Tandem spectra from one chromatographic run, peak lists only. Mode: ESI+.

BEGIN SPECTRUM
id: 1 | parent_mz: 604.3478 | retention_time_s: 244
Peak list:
89.060	3%
133.086	4%
144.078	3%
166.092	2%
177.113	3%
180.104	2%
188.105	1%
210.116	1%
297.130	1%
464.224	3%
465.233	1%
601.338	2%
601.838	1%
602.344	1%
604.347	100%
END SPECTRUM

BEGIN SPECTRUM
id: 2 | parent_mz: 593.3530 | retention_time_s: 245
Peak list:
89.060	3%
133.086	3%
343.171	54%
344.178	100%
345.182	24%
346.184	4%
468.257	26%
469.264	23%
470.270	6%
END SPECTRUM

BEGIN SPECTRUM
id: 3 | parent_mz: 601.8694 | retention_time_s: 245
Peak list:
84.082	12%
89.060	59%
90.064	17%
120.082	18%
126.092	22%
133.086	100%
134.091	13%
144.078	72%
166.091	61%
168.107	20%
177.115	63%
180.103	39%
183.152	15%
188.104	12%
201.124	13%
210.121	16%
240.111	24%
272.181	15%
464.226	21%
476.263	12%
595.339	21%
599.340	14%
END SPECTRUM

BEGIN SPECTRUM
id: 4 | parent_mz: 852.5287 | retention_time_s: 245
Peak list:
136.073	1%
180.104	2%
201.125	1%
245.087	1%
293.192	1%
305.189	1%
306.223	1%
412.207	1%
415.200	1%
420.221	1%
437.335	1%
468.262	1%
552.193	2%
553.271	1%
561.176	1%
564.271	1%
593.352	1%
699.366	1%
849.462	1%
850.390	1%
852.530	100%
END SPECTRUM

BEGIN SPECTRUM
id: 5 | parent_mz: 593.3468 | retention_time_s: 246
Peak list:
343.172	42%
344.179	91%
345.185	54%
346.189	9%
468.259	15%
469.265	18%
470.274	100%
471.277	25%
472.280	3%
593.345	34%
END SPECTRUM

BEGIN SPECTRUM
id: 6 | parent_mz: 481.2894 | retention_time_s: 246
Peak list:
145.102	51%
159.119	53%
161.134	47%
171.118	61%
173.134	47%
187.151	51%
233.156	52%
243.141	57%
245.156	35%
259.172	36%
281.194	33%
291.177	36%
297.225	43%
309.189	76%
315.237	100%
325.225	42%
327.201	49%
369.213	34%
375.258	41%
385.246	53%
403.254	38%
466.304	63%
END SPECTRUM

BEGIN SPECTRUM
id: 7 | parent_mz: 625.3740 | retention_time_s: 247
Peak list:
133.087	3%
180.104	5%
301.161	5%
319.137	3%
343.171	6%
344.179	16%
345.184	4%
393.976	3%
468.259	39%
469.262	13%
470.273	4%
477.997	4%
540.019	10%
558.028	4%
593.345	32%
594.349	13%
595.357	5%
622.042	100%
623.044	24%
END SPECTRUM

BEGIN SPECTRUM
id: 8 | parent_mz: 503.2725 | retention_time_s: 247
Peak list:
84.084	3%
110.071	3%
116.072	3%
120.085	3%
126.093	4%
130.088	3%
156.078	3%
166.086	6%
168.104	6%
180.105	16%
181.108	7%
188.072	3%
210.115	2%
331.112	3%
345.149	3%
345.185	5%
361.150	4%
362.161	3%
415.253	4%
470.279	5%
501.265	2%
503.272	100%
END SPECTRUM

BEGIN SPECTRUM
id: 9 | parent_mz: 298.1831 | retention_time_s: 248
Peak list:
83.086	41%
108.081	10%
124.076	16%
126.092	73%
132.081	11%
150.093	11%
152.071	24%
160.077	17%
166.088	95%
167.094	15%
178.088	31%
180.102	23%
211.126	20%
212.133	22%
213.140	32%
225.141	27%
226.148	13%
270.137	15%
271.148	20%
272.154	13%
285.164	100%
286.169	21%
END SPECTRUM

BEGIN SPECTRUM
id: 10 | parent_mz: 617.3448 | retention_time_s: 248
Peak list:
148.075	12%
190.086	23%
202.086	40%
203.090	5%
281.167	7%
313.156	4%
315.173	24%
316.176	5%
327.174	22%
328.177	5%
345.187	6%
367.169	18%
368.172	5%
383.135	4%
393.977	4%
470.274	8%
478.001	5%
492.257	69%
493.258	18%
540.018	11%
595.363	6%
617.344	100%
END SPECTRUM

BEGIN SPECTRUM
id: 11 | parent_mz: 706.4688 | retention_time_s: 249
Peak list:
120.080	1%
129.104	1%
132.103	1%
168.104	1%
180.106	1%
229.158	1%
287.122	1%
396.207	1%
399.102	1%
510.270	1%
524.191	1%
536.215	1%
562.262	1%
568.280	1%
595.357	2%
631.362	1%
661.311	1%
662.296	1%
688.383	1%
704.372	1%
706.469	100%
END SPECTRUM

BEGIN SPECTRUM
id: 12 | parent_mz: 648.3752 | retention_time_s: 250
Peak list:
89.060	7%
120.081	6%
126.093	5%
129.104	5%
133.086	22%
168.102	7%
177.113	17%
180.103	25%
181.094	5%
211.150	6%
293.190	5%
302.164	5%
303.176	5%
327.136	5%
342.161	5%
399.110	5%
411.156	5%
431.207	5%
484.247	5%
502.266	5%
503.262	5%
648.376	100%
END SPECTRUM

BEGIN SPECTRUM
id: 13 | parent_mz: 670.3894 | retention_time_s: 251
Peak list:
86.097	6%
89.061	6%
120.083	4%
124.075	3%
133.087	4%
136.077	3%
166.090	9%
180.103	11%
222.130	3%
315.175	3%
349.148	3%
374.215	4%
375.216	3%
376.221	3%
423.196	3%
491.248	3%
530.245	3%
622.051	3%
667.357	3%
667.398	4%
668.344	3%
670.388	100%
END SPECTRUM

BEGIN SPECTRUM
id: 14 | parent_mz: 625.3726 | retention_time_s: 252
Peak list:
301.161	3%
343.170	4%
344.178	10%
393.977	4%
468.258	30%
469.262	11%
476.003	4%
477.999	5%
540.016	12%
558.027	4%
593.345	22%
594.349	10%
622.041	100%
623.045	27%
END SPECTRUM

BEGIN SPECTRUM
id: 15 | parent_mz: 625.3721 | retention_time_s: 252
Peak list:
180.103	3%
301.159	4%
343.172	4%
344.178	12%
393.976	4%
455.995	3%
468.257	27%
469.262	9%
476.002	3%
478.000	6%
540.017	12%
558.028	5%
593.344	16%
594.349	8%
622.041	100%
623.045	25%
END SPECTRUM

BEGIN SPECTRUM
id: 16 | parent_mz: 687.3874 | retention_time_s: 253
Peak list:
120.081	10%
126.093	12%
133.087	10%
144.080	13%
166.092	11%
180.104	28%
250.114	11%
270.119	13%
275.145	16%
315.178	10%
335.199	10%
357.185	10%
374.214	30%
375.216	12%
392.221	14%
398.217	9%
437.214	17%
562.305	69%
563.303	34%
631.363	11%
648.391	11%
687.391	100%
END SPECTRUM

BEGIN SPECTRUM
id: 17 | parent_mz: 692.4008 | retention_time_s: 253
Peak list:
126.094	5%
129.102	5%
133.087	14%
136.077	7%
166.089	11%
180.103	19%
201.124	4%
207.118	6%
232.136	4%
235.109	5%
275.143	29%
276.143	8%
289.159	5%
356.168	4%
386.217	5%
398.210	4%
422.212	7%
470.276	7%
672.380	4%
689.387	10%
690.394	16%
692.402	100%
END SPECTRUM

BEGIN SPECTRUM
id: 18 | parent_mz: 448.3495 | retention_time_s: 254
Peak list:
128.071	25%
156.077	4%
161.133	5%
180.103	6%
325.159	79%
326.163	8%
428.324	4%
430.339	100%
431.343	30%
432.346	6%
END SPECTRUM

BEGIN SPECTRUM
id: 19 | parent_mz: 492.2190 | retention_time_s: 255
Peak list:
83.086	6%
84.081	6%
108.082	7%
110.073	6%
120.078	7%
168.103	18%
180.104	20%
184.073	6%
191.112	7%
204.063	11%
217.071	8%
249.133	6%
251.125	8%
296.156	6%
323.142	11%
324.144	9%
367.133	55%
368.137	22%
472.352	7%
474.359	17%
475.210	7%
492.219	100%
END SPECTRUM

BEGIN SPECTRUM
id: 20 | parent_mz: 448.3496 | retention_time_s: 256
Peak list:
95.087	5%
110.072	5%
128.072	7%
136.076	4%
150.095	4%
156.105	6%
161.133	15%
180.102	10%
255.213	14%
256.216	4%
273.224	33%
274.226	8%
325.159	33%
326.163	6%
343.171	4%
383.300	7%
430.268	5%
430.338	100%
431.341	31%
432.348	10%
446.332	4%
448.346	18%
END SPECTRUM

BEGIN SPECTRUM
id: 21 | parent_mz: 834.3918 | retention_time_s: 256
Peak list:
180.103	100%
181.107	10%
305.190	16%
530.206	20%
531.208	7%
END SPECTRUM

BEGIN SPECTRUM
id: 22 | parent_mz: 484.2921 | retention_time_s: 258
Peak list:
99.044	73%
126.092	39%
131.087	51%
145.100	57%
168.101	44%
180.104	52%
191.107	34%
197.136	37%
215.145	33%
233.156	34%
243.140	37%
331.171	43%
345.187	35%
359.164	49%
385.241	38%
409.240	48%
427.255	48%
448.294	43%
463.280	42%
464.278	48%
466.305	100%
467.307	94%
END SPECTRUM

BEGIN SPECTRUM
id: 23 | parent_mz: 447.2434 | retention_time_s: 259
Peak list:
83.085	18%
126.090	43%
128.071	12%
136.070	10%
168.103	21%
175.074	22%
180.102	15%
189.092	13%
191.106	51%
273.160	9%
285.164	12%
301.149	20%
302.164	10%
330.176	8%
343.169	100%
344.174	88%
345.181	19%
428.321	69%
429.321	15%
430.341	20%
431.332	9%
445.257	13%
END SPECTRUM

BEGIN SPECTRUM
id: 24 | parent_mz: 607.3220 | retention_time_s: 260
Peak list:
124.076	4%
180.103	100%
181.106	13%
182.082	3%
257.168	8%
301.157	6%
303.173	52%
304.178	11%
315.138	5%
317.153	35%
318.155	7%
347.163	3%
482.234	7%
END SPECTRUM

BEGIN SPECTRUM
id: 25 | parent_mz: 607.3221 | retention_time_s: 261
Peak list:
124.075	6%
180.103	100%
181.107	13%
182.082	3%
303.174	52%
304.177	9%
315.137	4%
317.154	5%
482.234	5%
END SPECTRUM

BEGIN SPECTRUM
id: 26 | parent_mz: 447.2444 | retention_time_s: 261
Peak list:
83.085	12%
120.082	4%
126.091	25%
127.096	3%
133.099	3%
168.103	7%
180.103	6%
191.105	29%
192.105	6%
273.223	5%
283.147	3%
285.161	5%
301.146	14%
331.171	13%
343.168	100%
344.175	54%
345.178	11%
430.337	35%
431.339	9%
438.232	4%
445.265	4%
END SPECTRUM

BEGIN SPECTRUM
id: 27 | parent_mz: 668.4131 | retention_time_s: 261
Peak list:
166.086	11%
180.104	45%
216.103	32%
233.130	100%
234.128	28%
251.141	19%
316.206	11%
317.189	45%
318.191	14%
334.209	11%
341.192	10%
358.217	45%
376.228	29%
383.201	12%
470.271	17%
508.289	40%
509.295	11%
525.317	10%
595.354	24%
596.363	14%
650.401	29%
651.395	14%
END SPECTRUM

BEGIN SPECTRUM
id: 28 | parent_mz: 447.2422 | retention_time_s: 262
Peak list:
83.085	11%
84.080	4%
126.091	27%
127.092	4%
163.040	5%
166.088	3%
168.103	9%
180.102	8%
191.105	41%
203.105	3%
255.123	3%
285.162	11%
301.146	14%
303.175	3%
328.198	3%
331.169	16%
343.170	100%
344.175	45%
345.179	12%
366.170	4%
430.338	16%
431.341	5%
END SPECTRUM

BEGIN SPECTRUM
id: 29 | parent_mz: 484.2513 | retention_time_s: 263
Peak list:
110.059	4%
119.085	4%
126.093	5%
152.069	10%
166.088	8%
167.088	3%
168.100	5%
180.100	14%
244.101	4%
271.145	11%
281.129	4%
299.150	4%
331.168	38%
341.150	7%
343.170	5%
357.146	4%
358.154	6%
359.163	100%
360.165	20%
361.172	4%
END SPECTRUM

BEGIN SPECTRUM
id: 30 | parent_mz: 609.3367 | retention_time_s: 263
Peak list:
136.077	3%
168.101	3%
180.103	100%
181.105	14%
182.082	4%
287.146	4%
301.154	5%
303.174	44%
304.176	11%
305.188	4%
317.152	3%
319.168	9%
347.162	3%
358.198	6%
464.216	3%
482.231	3%
482.269	4%
484.253	7%
593.343	5%
END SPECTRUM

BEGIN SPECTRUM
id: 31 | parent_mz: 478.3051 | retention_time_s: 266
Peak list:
126.088	4%
130.067	4%
168.099	5%
180.102	14%
184.075	8%
283.143	4%
297.160	4%
303.132	6%
345.191	5%
350.214	5%
357.158	4%
380.334	100%
381.339	30%
382.349	11%
398.346	28%
399.356	15%
403.252	5%
422.280	4%
453.180	6%
476.177	6%
476.323	5%
478.303	34%
END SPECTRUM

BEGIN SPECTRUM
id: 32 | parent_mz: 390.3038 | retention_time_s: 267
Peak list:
123.080	14%
135.080	28%
145.101	33%
147.117	20%
149.132	21%
159.118	32%
199.149	20%
201.163	16%
213.164	27%
215.181	25%
227.144	53%
245.156	34%
274.216	15%
292.227	17%
309.260	89%
310.261	18%
337.255	87%
338.256	17%
355.266	100%
356.270	36%
372.295	25%
390.302	20%
END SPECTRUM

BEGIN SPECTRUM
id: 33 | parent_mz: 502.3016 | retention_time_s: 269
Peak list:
345.144	7%
382.349	100%
383.353	32%
502.301	52%
END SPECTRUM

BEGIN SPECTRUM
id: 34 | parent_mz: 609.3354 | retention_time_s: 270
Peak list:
124.075	7%
164.072	4%
180.102	100%
181.106	12%
182.082	7%
287.141	6%
303.172	35%
304.175	6%
317.150	4%
484.249	12%
485.250	3%
END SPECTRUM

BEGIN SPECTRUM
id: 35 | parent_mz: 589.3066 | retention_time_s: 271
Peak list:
126.092	7%
168.101	6%
180.102	4%
299.142	4%
301.157	7%
343.131	11%
343.167	8%
344.146	3%
344.177	12%
390.184	6%
392.205	3%
406.217	7%
450.210	16%
451.206	5%
464.221	72%
465.229	100%
466.237	54%
467.239	13%
468.250	25%
469.259	5%
587.281	4%
589.308	24%
END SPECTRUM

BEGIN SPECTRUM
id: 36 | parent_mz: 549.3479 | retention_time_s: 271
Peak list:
166.086	4%
180.101	3%
299.178	48%
300.185	89%
301.192	73%
302.196	13%
424.264	74%
425.269	41%
426.279	60%
427.283	16%
428.285	4%
547.368	4%
549.349	100%
END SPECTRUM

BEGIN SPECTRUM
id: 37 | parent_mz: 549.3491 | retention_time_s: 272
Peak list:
299.177	45%
300.185	100%
301.189	22%
424.263	14%
425.270	22%
426.274	8%
549.348	39%
END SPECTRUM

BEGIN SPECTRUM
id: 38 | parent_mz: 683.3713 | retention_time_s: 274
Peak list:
126.091	9%
168.101	4%
176.106	4%
194.117	39%
204.102	22%
220.098	10%
248.093	3%
250.106	3%
266.103	100%
267.106	13%
268.118	4%
293.187	8%
303.171	35%
304.175	7%
319.203	23%
320.205	5%
329.190	5%
345.185	4%
391.189	18%
392.191	4%
470.270	3%
595.354	5%
END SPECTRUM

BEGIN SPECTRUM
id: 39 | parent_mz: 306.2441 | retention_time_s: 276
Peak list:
69.069	1%
80.049	20%
83.085	1%
93.068	1%
97.063	1%
97.100	1%
121.100	1%
306.244	100%
END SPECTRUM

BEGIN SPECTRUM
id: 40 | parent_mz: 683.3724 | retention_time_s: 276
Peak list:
126.091	8%
194.117	43%
195.122	7%
204.102	21%
220.097	9%
232.096	9%
250.107	9%
266.103	100%
267.108	17%
268.118	22%
293.184	11%
303.169	31%
304.173	7%
319.202	28%
320.208	6%
333.182	6%
391.187	17%
392.191	7%
393.202	7%
546.264	7%
563.291	6%
595.351	8%
END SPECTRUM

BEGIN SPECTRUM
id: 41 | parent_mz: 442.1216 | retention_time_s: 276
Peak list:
168.102	4%
271.071	17%
272.073	3%
289.080	3%
299.066	87%
300.068	11%
317.076	6%
442.121	100%
END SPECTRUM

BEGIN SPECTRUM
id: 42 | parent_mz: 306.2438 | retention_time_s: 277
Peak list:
80.048	21%
81.051	2%
93.066	1%
107.085	2%
138.092	1%
180.101	3%
206.151	2%
306.244	100%
END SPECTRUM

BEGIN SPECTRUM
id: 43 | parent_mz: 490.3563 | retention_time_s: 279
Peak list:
121.063	4%
161.095	5%
161.133	13%
165.091	5%
255.212	14%
256.215	4%
273.222	44%
274.224	8%
383.296	28%
384.299	8%
412.324	29%
413.325	9%
430.334	100%
431.337	33%
432.339	5%
472.346	14%
473.348	5%
490.355	53%
END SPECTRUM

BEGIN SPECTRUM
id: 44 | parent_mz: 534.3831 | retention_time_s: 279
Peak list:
161.132	5%
165.092	6%
168.101	6%
178.122	6%
180.101	8%
182.115	5%
255.214	6%
281.225	7%
299.238	26%
300.240	7%
317.249	14%
318.254	5%
427.322	20%
428.322	7%
456.349	25%
457.354	13%
474.361	100%
475.367	30%
476.368	7%
516.373	17%
517.373	8%
534.383	51%
END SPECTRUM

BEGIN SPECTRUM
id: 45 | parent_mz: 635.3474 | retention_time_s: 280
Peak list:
129.103	3%
148.071	6%
180.102	20%
202.084	24%
204.062	7%
204.101	3%
206.083	12%
327.169	17%
328.173	4%
329.146	3%
331.163	100%
332.166	17%
333.176	4%
345.145	3%
346.151	3%
347.161	6%
415.150	3%
449.235	3%
508.215	3%
635.343	14%
END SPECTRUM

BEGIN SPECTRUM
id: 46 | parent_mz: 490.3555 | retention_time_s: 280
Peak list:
121.063	6%
147.117	4%
156.101	4%
161.095	4%
161.132	22%
165.091	6%
178.121	5%
179.104	3%
255.211	19%
256.213	4%
273.221	58%
274.224	11%
383.296	28%
384.301	10%
412.323	31%
413.325	9%
430.334	100%
431.337	30%
432.340	5%
472.344	10%
473.349	5%
490.355	38%
END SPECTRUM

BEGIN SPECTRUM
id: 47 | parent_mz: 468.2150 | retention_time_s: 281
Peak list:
168.101	23%
180.100	15%
227.114	12%
240.131	9%
243.147	9%
271.107	15%
272.115	14%
287.141	29%
288.148	15%
299.141	29%
331.129	21%
332.134	10%
335.167	9%
343.131	23%
390.184	18%
391.169	10%
395.185	14%
408.195	94%
409.197	30%
432.201	8%
450.203	14%
468.215	100%
END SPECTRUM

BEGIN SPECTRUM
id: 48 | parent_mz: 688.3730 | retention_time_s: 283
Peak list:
166.085	8%
180.101	13%
232.097	13%
250.110	12%
257.130	18%
268.118	24%
273.125	22%
275.138	23%
303.175	12%
329.144	10%
345.182	8%
375.187	8%
396.193	27%
424.191	12%
438.203	26%
470.265	17%
503.267	8%
546.262	22%
563.290	62%
564.288	34%
565.293	9%
688.373	100%
END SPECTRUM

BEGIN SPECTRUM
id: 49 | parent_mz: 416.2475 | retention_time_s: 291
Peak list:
83.084	6%
108.078	5%
127.035	6%
132.008	8%
138.127	6%
158.025	7%
158.097	6%
184.114	35%
187.076	7%
216.108	5%
224.109	19%
228.103	12%
230.120	100%
231.123	15%
232.120	9%
242.121	39%
243.124	8%
270.114	12%
277.079	10%
288.128	34%
295.090	9%
295.144	6%
END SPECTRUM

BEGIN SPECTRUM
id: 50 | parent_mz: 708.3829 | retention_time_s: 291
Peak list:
180.102	23%
290.101	31%
294.134	12%
343.160	11%
345.179	12%
397.180	20%
418.238	13%
439.188	55%
457.198	24%
470.264	44%
522.261	18%
546.257	16%
564.271	20%
580.267	36%
581.272	17%
582.281	100%
583.284	36%
584.289	11%
595.351	46%
596.355	30%
705.361	16%
706.366	22%
END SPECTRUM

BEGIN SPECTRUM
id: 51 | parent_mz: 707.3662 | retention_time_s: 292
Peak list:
180.099	3%
290.101	9%
397.175	4%
417.206	2%
421.176	2%
439.185	9%
440.191	3%
457.198	12%
458.199	2%
470.263	4%
522.261	4%
564.269	9%
565.276	3%
580.263	3%
582.282	29%
583.287	12%
584.284	3%
595.349	11%
596.353	2%
671.347	3%
689.353	4%
707.366	100%
END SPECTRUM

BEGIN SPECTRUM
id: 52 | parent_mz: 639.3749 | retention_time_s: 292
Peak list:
126.090	11%
168.101	11%
180.100	7%
204.100	33%
222.111	100%
223.111	22%
291.175	5%
293.181	9%
301.150	6%
303.168	71%
304.171	12%
329.181	6%
347.194	20%
348.197	6%
484.215	5%
494.256	5%
619.361	6%
620.347	5%
625.551	5%
625.754	14%
625.954	5%
636.430	7%
END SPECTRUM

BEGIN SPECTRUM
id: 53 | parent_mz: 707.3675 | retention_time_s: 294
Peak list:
129.098	8%
180.101	29%
290.106	13%
292.118	10%
397.169	12%
417.191	8%
418.208	14%
439.183	10%
455.178	10%
457.198	19%
470.263	36%
471.269	10%
504.238	10%
546.244	10%
564.274	11%
580.271	18%
582.281	44%
583.280	15%
595.350	73%
596.354	38%
705.348	14%
707.366	100%
END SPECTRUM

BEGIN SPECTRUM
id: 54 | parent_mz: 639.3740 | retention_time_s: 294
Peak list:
87.043	16%
89.058	54%
102.065	23%
124.078	25%
133.084	84%
144.074	38%
146.092	21%
166.088	34%
168.104	11%
177.110	50%
188.102	27%
204.100	52%
210.112	15%
221.136	13%
222.112	36%
254.140	13%
293.185	12%
303.169	100%
304.167	15%
329.187	12%
347.199	9%
625.340	9%
END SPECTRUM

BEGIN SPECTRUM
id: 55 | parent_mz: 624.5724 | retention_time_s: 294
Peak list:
477.989	4%
540.006	11%
558.017	4%
622.029	100%
623.032	17%
END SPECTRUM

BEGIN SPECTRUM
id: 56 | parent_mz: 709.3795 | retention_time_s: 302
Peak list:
126.086	4%
129.100	5%
168.098	5%
180.099	9%
292.117	100%
293.121	18%
294.128	6%
303.171	6%
345.149	4%
345.188	8%
346.181	4%
417.199	16%
418.212	6%
419.201	4%
470.264	57%
471.264	12%
595.347	79%
596.350	36%
707.356	5%
END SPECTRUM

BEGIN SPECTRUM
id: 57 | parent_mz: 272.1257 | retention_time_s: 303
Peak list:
98.054	3%
115.052	26%
117.066	3%
135.042	46%
136.045	5%
137.080	4%
143.046	29%
144.048	3%
159.041	8%
171.043	30%
172.044	8%
173.057	9%
201.052	100%
201.082	8%
202.057	10%
237.101	4%
272.126	16%
END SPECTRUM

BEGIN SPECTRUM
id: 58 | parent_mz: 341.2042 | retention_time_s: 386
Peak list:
69.068	7%
84.080	4%
95.085	4%
103.053	16%
112.073	59%
131.047	100%
132.049	9%
135.040	5%
138.090	26%
150.089	4%
151.100	7%
161.058	31%
162.062	5%
162.133	5%
164.104	28%
165.110	4%
178.120	10%
179.127	57%
180.129	4%
227.112	4%
341.199	14%
END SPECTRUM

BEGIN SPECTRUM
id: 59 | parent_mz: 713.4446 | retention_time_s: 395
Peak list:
713.272	1%
713.307	1%
713.446	100%
END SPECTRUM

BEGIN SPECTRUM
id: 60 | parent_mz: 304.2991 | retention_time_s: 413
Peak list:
80.048	21%
304.298	100%
END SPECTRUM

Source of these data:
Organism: Homo sapiens
Instrument: maXis
Preparation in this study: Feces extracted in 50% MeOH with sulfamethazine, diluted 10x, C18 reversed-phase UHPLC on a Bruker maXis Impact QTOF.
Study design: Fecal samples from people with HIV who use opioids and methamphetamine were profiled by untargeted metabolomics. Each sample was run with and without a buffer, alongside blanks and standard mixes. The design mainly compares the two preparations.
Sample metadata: treatment: no buffer; extract: 50% methanol; material: feces; clinical group: HIV infection with opioid and methamphetamine addiction; method: C18 RP-UHPLC, Bruker maXis Impact
Data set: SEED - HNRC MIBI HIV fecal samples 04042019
